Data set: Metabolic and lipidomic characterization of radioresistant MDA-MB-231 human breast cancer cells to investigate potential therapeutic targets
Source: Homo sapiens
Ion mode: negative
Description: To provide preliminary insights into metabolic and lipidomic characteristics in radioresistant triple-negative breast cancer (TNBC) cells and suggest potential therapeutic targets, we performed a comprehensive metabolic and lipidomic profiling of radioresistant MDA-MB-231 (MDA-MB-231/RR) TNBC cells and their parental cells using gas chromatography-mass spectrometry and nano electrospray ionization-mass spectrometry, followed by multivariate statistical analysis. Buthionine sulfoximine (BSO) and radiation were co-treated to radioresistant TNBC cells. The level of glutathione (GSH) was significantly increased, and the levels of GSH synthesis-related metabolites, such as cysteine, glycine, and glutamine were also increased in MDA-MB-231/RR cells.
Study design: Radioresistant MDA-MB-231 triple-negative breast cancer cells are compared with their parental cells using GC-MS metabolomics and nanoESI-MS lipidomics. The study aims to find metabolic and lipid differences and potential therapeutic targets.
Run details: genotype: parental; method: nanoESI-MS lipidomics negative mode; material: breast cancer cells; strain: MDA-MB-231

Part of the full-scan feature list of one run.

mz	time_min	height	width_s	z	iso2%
579.2	0.53	3.4e3	3	-	-
630.6	0.53	2.4e3	4	-	-
862.5	0.53	2.3e3	3	-	-
648.2	0.53	2.2e3	9	-	-
911.5	0.53	2.2e3	6	-	-
587.8	0.53	4.2e3	6	-	-
857.5	0.53	2.9e3	3	-	-
831.6	0.53	2.5e3	1	-	-
889.6	0.53	2.5e3	7	-	-
1014.4	0.53	2.3e3	8	-	-
759.2	0.53	4.5e3	8	-	-
762.3	0.53	3.1e3	6	-	-
873.6	0.53	3.0e3	4	-	-
640.6	0.53	2.8e3	7	-	-
632.4	0.53	2.7e3	4	-	-
804.4	0.53	2.6e3	3	-	-
599.2	0.53	2.4e3	6	-	-
1042.2	0.53	2.3e3	5	-	-
642.0	0.53	2.8e3	10	-	-
844.3	0.53	2.7e3	3	-	-
831.4	0.53	2.6e3	6	-	-
816.2	0.53	2.6e3	4	-	-
622.1	0.53	2.5e3	9	-	-
575.7	0.53	2.5e3	3	-	-
637.4	0.53	2.4e3	5	-	-
838.5	0.53	2.3e3	7	-	-
508.2	0.53	2.3e3	1	-	-
535.8	0.54	5.6e3	11	-	-
566.9	0.54	4.3e3	4	-	-
774.5	0.54	3.5e3	5	-	-
618.1	0.54	3.3e3	14	-	-
534.3	0.54	3.0e3	2	-	-
613.4	0.54	2.7e3	1	-	-
600.8	0.54	2.2e3	6	-	-
576.4	0.54	3.8e3	4	-	-
551.1	0.54	3.1e3	5	-	-
567.6	0.54	2.8e3	2	-	-
722.5	0.54	2.5e3	4	-	-
1064.6	0.54	2.3e3	1	-	-
583.4	0.54	4.7e3	8	-	-
